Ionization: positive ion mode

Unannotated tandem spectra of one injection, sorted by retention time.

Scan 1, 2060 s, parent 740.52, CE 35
599.39 <1000>

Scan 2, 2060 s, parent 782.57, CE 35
263.15 <81>
317.41 <167>
377.89 <417>
380.54 <59>
459.22 <87>
491.21 <284>
494.18 <104>
502.14 <689>
504.09 <340>
520.11 <685>
537.45 <70>
553.69 <550>
560.66 <258>
599.52 <266>
609.52 <59>
620.02 <324>
628.36 <455>
649.20 <409>
651.42 <766>
726.28 <409>
735.24 <59>
736.27 <1000>
739.43 <483>
764.29 <648>

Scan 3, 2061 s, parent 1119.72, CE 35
373.16 <979>
525.56 <950>
811.79 <445>
918.60 <902>
921.23 <1000>
934.46 <881>

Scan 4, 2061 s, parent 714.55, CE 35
259.89 <105>
260.95 <101>
283.57 <180>
301.21 <115>
315.18 <120>
336.18 <41>
345.18 <94>
353.14 <98>
353.81 <158>
359.00 <342>
361.30 <1000>
361.98 <189>
420.06 <37>
437.05 <44>
463.66 <77>
474.40 <127>
491.94 <122>
556.89 <62>
571.56 <49>
572.90 <48>
573.58 <176>
596.15 <264>
610.24 <252>
643.79 <268>
655.71 <105>
667.74 <173>
696.06 <709>
714.55 <373>

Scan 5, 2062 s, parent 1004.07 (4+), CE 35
583.56 <1000>
679.41 <685>
708.20 <391>
989.28 <153>

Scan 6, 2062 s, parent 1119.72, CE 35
373.14 <619>
445.09 <269>
650.95 <955>
774.10 <445>
867.48 <196>
870.30 <854>
957.26 <1000>

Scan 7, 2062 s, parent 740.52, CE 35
599.39 <1000>

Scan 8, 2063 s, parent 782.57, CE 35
260.41 <50>
283.30 <79>
385.35 <50>
443.40 <202>
481.23 <103>
498.95 <75>
502.38 <991>
520.38 <847>
552.39 <79>
569.96 <111>
574.96 <66>
595.46 <175>
609.56 <415>
610.28 <200>
637.10 <269>
641.30 <115>
643.05 <200>
651.24 <78>
652.25 <83>
656.78 <54>
684.18 <279>
690.34 <172>
694.29 <208>
695.02 <172>
696.51 <363>
702.58 <208>
718.75 <295>
736.21 <1000>
746.58 <228>
752.28 <70>
764.04 <239>

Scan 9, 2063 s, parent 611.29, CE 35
174.26 <41>
192.21 <35>
195.16 <126>
196.23 <102>
236.15 <76>
337.19 <36>
365.21 <57>
366.22 <144>
367.30 <89>
368.30 <48>
369.24 <85>
370.18 <87>
397.18 <363>
398.17 <693>
399.19 <798>
436.21 <43>
437.19 <100>
438.28 <97>
448.17 <218>
449.16 <655>
450.16 <1000>
578.38 <97>
579.31 <400>
593.23 <65>
594.34 <39>

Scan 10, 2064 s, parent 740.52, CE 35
599.47 <1000>

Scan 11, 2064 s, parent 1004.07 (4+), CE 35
346.34 <67>
363.37 <290>
478.27 <80>
540.76 <164>
566.92 <144>
680.75 <237>
696.83 <475>
793.47 <157>
841.47 <254>
919.12 <304>
968.22 <194>
970.97 <1000>
985.49 <491>
986.26 <183>
989.77 <105>
1100.76 <656>
1170.73 <388>
1206.53 <67>
1241.32 <390>
1241.92 <399>
1304.52 <80>
1446.67 <167>
1674.87 <137>

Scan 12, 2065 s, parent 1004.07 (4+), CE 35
678.31 <777>
699.19 <519>
808.55 <380>
841.31 <1000>
902.88 <472>
958.71 <301>
969.48 <461>
975.59 <631>

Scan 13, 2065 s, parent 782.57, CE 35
331.32 <162>
380.46 <138>
389.37 <181>
440.13 <96>
502.40 <314>
520.41 <454>
542.39 <91>
548.62 <71>
551.08 <48>
553.28 <275>
561.59 <298>
594.88 <163>
596.49 <117>
609.75 <34>
632.77 <102>
641.70 <89>
642.74 <61>
664.88 <167>
675.23 <269>
704.27 <110>
706.33 <68>
708.45 <187>
714.16 <86>
718.82 <55>
736.42 <1000>
745.00 <116>
764.60 <177>

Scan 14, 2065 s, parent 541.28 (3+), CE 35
491.34 <117>
497.67 <32>
509.65 <56>
525.81 <39>
680.01 <55>
736.48 <1000>

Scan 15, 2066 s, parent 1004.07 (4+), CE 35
441.18 <208>
832.49 <72>
842.02 <102>
866.09 <77>
894.55 <76>
968.40 <357>
1133.11 <1000>
1141.59 <475>
1199.23 <521>
1396.19 <367>

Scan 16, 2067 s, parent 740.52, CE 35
599.42 <1000>

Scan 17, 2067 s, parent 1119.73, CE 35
473.69 <371>
767.36 <1000>
812.67 <219>
838.66 <219>
857.64 <176>
940.22 <166>
956.45 <449>
957.06 <105>
990.63 <204>
1060.20 <398>
1083.29 <550>
1101.83 <332>

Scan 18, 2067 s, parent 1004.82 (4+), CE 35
326.48 <219>
531.29 <456>
609.26 <472>
653.05 <260>
754.90 <167>
765.92 <199>
778.74 <278>
801.70 <215>
830.69 <159>
862.52 <366>
866.59 <213>
867.44 <401>
871.98 <198>
907.29 <376>
907.90 <271>
908.65 <150>
921.93 <172>
925.61 <281>
943.92 <523>
944.69 <632>
958.02 <590>
984.51 <193>
1055.07 <791>
1055.77 <470>
1101.50 <1000>
1113.96 <145>
1134.72 <214>
1142.48 <404>
1143.73 <192>
1162.21 <681>
1162.88 <500>
1206.44 <294>
1218.57 <143>
1241.25 <580>
1242.41 <714>
1302.70 <145>

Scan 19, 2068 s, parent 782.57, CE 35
319.43 <301>
405.19 <252>
502.37 <1000>
508.34 <179>
520.38 <978>
550.51 <191>
556.48 <107>
609.70 <102>
637.86 <314>
648.51 <346>
680.72 <120>
708.05 <141>
718.64 <228>
736.07 <259>
764.46 <260>

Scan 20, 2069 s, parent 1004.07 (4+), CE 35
458.05 <268>
645.64 <294>
689.00 <306>
697.10 <478>
783.65 <155>
841.20 <363>
857.70 <457>
987.15 <262>
1133.08 <1000>
1205.90 <473>
1491.33 <231>

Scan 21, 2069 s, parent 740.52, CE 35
598.86 <68>
599.50 <1000>

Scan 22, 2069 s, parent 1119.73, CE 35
506.24 <372>
626.60 <688>
780.59 <519>
793.84 <595>
794.75 <649>
869.18 <426>
887.25 <1000>
938.23 <671>
957.52 <916>
1101.25 <582>

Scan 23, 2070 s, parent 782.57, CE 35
390.31 <66>
470.53 <114>
488.41 <246>
498.27 <78>
499.58 <67>
502.35 <1000>
518.71 <174>
520.09 <152>
521.50 <30>
522.36 <78>
608.05 <33>
611.59 <509>
620.22 <140>
641.20 <260>
641.82 <62>
644.34 <158>
661.95 <111>
688.62 <460>
708.92 <201>
736.55 <248>
764.40 <57>

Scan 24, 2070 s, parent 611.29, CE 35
195.18 <150>
196.07 <103>
197.19 <34>
236.20 <38>
237.12 <49>
365.26 <71>
366.27 <125>
367.15 <93>
368.26 <83>
369.19 <103>
370.23 <57>
397.23 <403>
398.24 <684>
399.26 <902>
435.46 <33>
436.55 <110>
437.46 <109>
438.19 <97>
448.29 <274>
449.26 <868>
450.20 <1000>
578.46 <64>
579.31 <427>
593.25 <82>
594.33 <60>

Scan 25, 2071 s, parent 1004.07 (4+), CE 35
387.05 <708>
874.38 <480>
1055.31 <1000>

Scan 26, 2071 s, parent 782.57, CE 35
313.36 <46>
455.03 <147>
502.55 <783>
520.37 <1000>
536.25 <156>
583.66 <75>
597.03 <132>
599.43 <258>
613.51 <272>
620.25 <164>
620.88 <591>
627.63 <467>
628.98 <185>
682.66 <229>
685.42 <180>
710.51 <571>
730.20 <147>
736.07 <859>
751.03 <513>
753.06 <76>
764.55 <272>

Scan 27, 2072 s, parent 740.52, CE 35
599.39 <1000>

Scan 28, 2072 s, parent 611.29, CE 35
195.23 <109>
196.14 <100>
236.22 <87>
237.21 <72>
365.27 <60>
366.21 <45>
367.24 <80>
368.19 <78>
369.26 <48>
370.20 <70>
397.21 <340>
398.25 <899>
399.34 <762>
435.33 <36>
436.26 <50>
437.13 <104>
438.19 <116>
448.14 <219>
449.23 <791>
450.25 <1000>
578.32 <52>
579.24 <391>

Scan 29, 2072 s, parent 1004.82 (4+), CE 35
299.08 <117>
430.22 <139>
533.00 <180>
539.09 <396>
664.45 <224>
678.40 <142>
687.25 <412>
764.22 <395>
765.58 <620>
819.53 <124>
857.03 <411>
867.47 <141>
886.32 <136>
907.72 <110>
908.54 <510>
923.51 <361>
944.04 <384>
958.33 <1000>
959.91 <247>
985.85 <286>
1055.57 <149>
1065.26 <327>
1100.60 <153>
1101.95 <266>
1118.65 <151>
1142.03 <616>
1143.21 <374>
1162.12 <633>
1171.40 <517>
1189.38 <190>
1197.17 <755>
1242.63 <317>
1249.38 <261>
1301.70 <262>
1418.48 <261>
1915.89 <172>

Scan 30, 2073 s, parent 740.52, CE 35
599.35 <1000>
